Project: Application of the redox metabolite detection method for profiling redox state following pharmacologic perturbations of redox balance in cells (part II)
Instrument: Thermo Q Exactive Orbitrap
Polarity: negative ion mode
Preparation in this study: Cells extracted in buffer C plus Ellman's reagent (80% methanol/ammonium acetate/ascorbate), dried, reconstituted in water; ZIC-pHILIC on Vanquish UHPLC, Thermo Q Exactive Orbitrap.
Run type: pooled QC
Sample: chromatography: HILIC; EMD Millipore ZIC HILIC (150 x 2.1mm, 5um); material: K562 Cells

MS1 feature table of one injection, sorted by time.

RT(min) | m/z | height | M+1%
4.98 | 395.008 | 9.5e5 | -
4.98 | 277.018 | 5.6e5 | -
4.98 | 120.999 | 3.6e5 | -
4.98 | 625.952 | 3.3e5 | -
4.98 | 372.958 | 3.1e5 | -
5.00 | 592.002 | 1.9e5 | -
5.02 | 128.035 | 8.2e5 | -
5.02 | 283.264 | 5.0e5 | -
5.02 | 124.987 | 4.1e5 | -
5.02 | 168.046 | 3.2e5 | -
5.02 | 199.022 | 2.8e5 | -
5.02 | 262.977 | 2.2e5 | -
5.04 | 322.989 | 2.5e5 | -
5.05 | 91.022 | 9.8e5 | -
5.05 | 325.185 | 5.8e5 | -
5.05 | 834.905 | 5.0e5 | -
5.05 | 247.011 | 4.4e5 | -
5.05 | 84.331 | 4.2e5 | -
5.05 | 214.010 | 4.2e5 | -
5.07 | 231.012 | 4.1e5 | -
5.09 | 246.019 | 8.6e5 | -
5.09 | 365.992 | 8.6e5 | -
5.09 | 395.008 | 7.2e5 | -
5.09 | 395.172 | 5.6e5 | -
5.09 | 122.001 | 4.6e5 | -
5.09 | 258.091 | 3.8e5 | -
5.09 | 395.055 | 3.1e5 | -
5.09 | 171.023 | 2.9e5 | -
5.09 | 594.980 | 2.8e5 | -
5.09 | 282.252 | 2.4e5 | -
5.09 | 394.871 | 2.3e5 | -
5.12 | 761.971 | 9.7e5 | -
5.12 | 103.040 | 7.8e5 | -
5.12 | 84.332 | 6.0e5 | -
5.12 | 95.014 | 5.6e5 | -
5.12 | 81.046 | 4.9e5 | -
5.12 | 123.009 | 3.7e5 | -
5.12 | 246.024 | 3.0e5 | -
5.12 | 290.013 | 3.0e5 | -
5.12 | 286.920 | 3.0e5 | -
5.12 | 84.443 | 2.4e5 | -
5.12 | 129.056 | 2.1e5 | -
5.16 | 495.893 | 3.7e5 | -
5.16 | 316.040 | 3.3e5 | -
5.16 | 336.021 | 3.0e5 | -
5.16 | 320.007 | 1.9e5 | -
5.16 | 220.008 | 1.2e5 | -
5.19 | 363.017 | 4.7e5 | -
5.19 | 91.040 | 3.9e5 | -
5.19 | 762.970 | 2.7e5 | -
5.19 | 244.007 | 2.1e5 | -
5.19 | 427.940 | 1.9e5 | -
5.19 | 307.003 | 1.7e5 | -
5.23 | 235.122 | 3.6e5 | -
5.23 | 363.012 | 2.8e5 | -
5.23 | 220.179 | 2.5e5 | -
5.23 | 228.022 | 2.2e5 | -
5.23 | 626.954 | 1.4e5 | -
5.23 | 574.081 | 1.3e5 | -
5.27 | 153.992 | 5.2e5 | -
5.27 | 230.019 | 4.4e5 | -
5.27 | 180.993 | 4.0e5 | -
5.27 | 80.965 | 3.1e5 | -
5.27 | 123.015 | 3.1e5 | -
5.27 | 87.045 | 2.7e5 | -
5.27 | 366.002 | 2.4e5 | -
5.27 | 395.015 | 2.2e5 | -
5.27 | 261.010 | 1.6e5 | -
5.27 | 250.145 | 1.2e5 | -
5.27 | 168.082 | 1.1e5 | -
5.27 | 278.983 | 9.4e4 | -
5.28 | 275.001 | 1.0e5 | -
5.30 | 462.919 | 6.1e5 | 37
5.30 | 274.997 | 4.2e5 | -
5.30 | 351.012 | 3.1e5 | -
5.30 | 80.780 | 2.9e5 | -
5.30 | 362.975 | 2.8e5 | -
5.30 | 228.001 | 2.8e5 | -
5.30 | 587.996 | 2.6e5 | -
5.30 | 118.005 | 2.6e5 | -
5.30 | 101.061 | 2.5e5 | -
5.30 | 306.967 | 2.4e5 | -
5.30 | 80.779 | 2.1e5 | -
5.30 | 297.048 | 1.5e5 | -
5.30 | 241.217 | 1.5e5 | -
5.30 | 120.999 | 1.4e5 | -
5.30 | 299.035 | 1.3e5 | -
5.30 | 249.150 | 9.8e4 | -
5.34 | 131.085 | 5.6e5 | -
5.34 | 593.978 | 2.6e5 | -
5.34 | 395.008 | 2.5e5 | -
5.34 | 312.173 | 1.9e5 | -
5.34 | 269.249 | 1.4e5 | -
5.34 | 418.943 | 1.4e5 | -
5.34 | 336.327 | 1.1e5 | -
5.34 | 395.174 | 8.6e4 | -
5.34 | 297.883 | 7.8e4 | -
5.36 | 235.171 | 1.4e5 | -
5.37 | 780.953 | 8.6e5 | -
5.37 | 147.030 | 6.5e5 | -
5.37 | 89.020 | 4.6e5 | -
5.37 | 293.176 | 3.8e5 | 23
5.37 | 802.933 | 3.6e5 | -
5.37 | 89.014 | 2.0e5 | -
5.37 | 263.023 | 1.8e5 | -
5.37 | 458.903 | 1.8e5 | -
5.37 | 75.009 | 1.6e5 | -
5.37 | 366.003 | 1.5e5 | -
5.37 | 294.994 | 1.5e5 | -
5.37 | 561.990 | 1.2e5 | -
5.37 | 278.020 | 9.5e4 | -
5.41 | 130.083 | 8.4e5 | -
5.41 | 555.022 | 8.0e5 | 29
5.41 | 225.034 | 1.7e5 | -
5.41 | 394.924 | 1.6e5 | -
5.41 | 168.013 | 1.4e5 | -
5.41 | 274.993 | 1.4e5 | -
5.41 | 238.128 | 1.4e5 | -
5.41 | 239.140 | 1.2e5 | -
5.41 | 340.204 | 1.1e5 | -
5.41 | 426.969 | 9.2e4 | -
5.41 | 399.960 | 7.9e4 | -
5.43 | 311.169 | 5.3e5 | -
5.44 | 89.046 | 5.6e5 | -
5.44 | 100.986 | 3.7e5 | -
5.44 | 425.989 | 1.9e5 | -
5.44 | 272.010 | 1.6e5 | -
5.44 | 265.148 | 1.5e5 | -
5.44 | 229.977 | 1.5e5 | -
5.44 | 551.042 | 1.4e5 | -
5.44 | 295.885 | 1.3e5 | -
5.44 | 239.060 | 1.3e5 | -
5.44 | 337.013 | 1.2e5 | -
5.44 | 271.035 | 1.1e5 | -
5.44 | 460.971 | 1.0e5 | -
5.44 | 395.054 | 9.9e4 | -
5.44 | 242.176 | 8.2e4 | -
5.44 | 247.020 | 8.1e4 | -
5.46 | 384.976 | 8.9e5 | 22
5.48 | 89.001 | 4.8e5 | -
5.48 | 748.981 | 2.8e5 | -
5.48 | 257.089 | 2.1e5 | -
5.48 | 459.328 | 1.9e5 | -
5.48 | 241.217 | 1.6e5 | -
5.48 | 99.009 | 1.5e5 | -
5.48 | 371.066 | 8.2e4 | -
5.50 | 263.041 | 3.5e5 | -
5.51 | 586.994 | 7.4e5 | -
5.51 | 71.014 | 7.1e5 | -
5.51 | 179.056 | 3.5e5 | -
5.51 | 130.023 | 1.3e5 | -
5.51 | 269.249 | 1.2e5 | -
5.51 | 422.230 | 1.1e5 | -
5.51 | 426.969 | 9.8e4 | -
5.51 | 311.995 | 9.6e4 | -
5.51 | 258.079 | 9.3e4 | -
5.51 | 352.972 | 8.8e4 | -
5.51 | 396.934 | 8.1e4 | -
5.51 | 472.944 | 7.2e4 | -
5.51 | 378.970 | 7.1e4 | -
5.51 | 228.205 | 6.7e4 | -
5.53 | 583.015 | 2.2e5 | 12
5.55 | 89.002 | 8.4e5 | -
5.55 | 115.021 | 1.7e5 | -
5.55 | 340.204 | 1.1e5 | -
5.55 | 235.171 | 9.2e4 | -
5.55 | 289.030 | 8.9e4 | -
5.55 | 588.092 | 8.2e4 | -
5.55 | 261.974 | 8.0e4 | -
5.55 | 687.206 | 7.8e4 | -
5.59 | 584.978 | 3.9e5 | -
5.59 | 199.171 | 3.7e5 | -
5.59 | 87.045 | 2.0e5 | -
5.59 | 245.030 | 1.9e5 | -
5.59 | 566.110 | 1.8e5 | -
5.59 | 277.976 | 8.5e4 | -
5.59 | 395.171 | 7.9e4 | -
5.62 | 89.034 | 6.7e5 | -
5.62 | 89.139 | 2.7e5 | -
5.62 | 88.909 | 1.6e5 | -
5.62 | 76.970 | 1.6e5 | -
5.62 | 297.153 | 1.6e5 | -
5.62 | 241.218 | 1.5e5 | -
5.62 | 490.940 | 8.5e4 | -
5.62 | 309.102 | 7.4e4 | -
5.62 | 223.028 | 6.7e4 | -
5.66 | 333.092 | 5.3e5 | 20
5.66 | 89.003 | 4.7e5 | -
5.66 | 598.082 | 2.5e5 | 29
5.66 | 116.929 | 2.3e5 | -
5.66 | 814.922 | 2.0e5 | -
5.66 | 288.041 | 1.7e5 | -
5.66 | 319.598 | 1.6e5 | -
5.66 | 168.013 | 1.3e5 | -
5.66 | 236.125 | 1.0e5 | -
5.66 | 289.102 | 9.0e4 | -
5.66 | 225.034 | 8.6e4 | -
5.66 | 297.244 | 6.6e4 | -
5.69 | 585.981 | 1.2e5 | -
5.69 | 457.944 | 1.1e5 | -
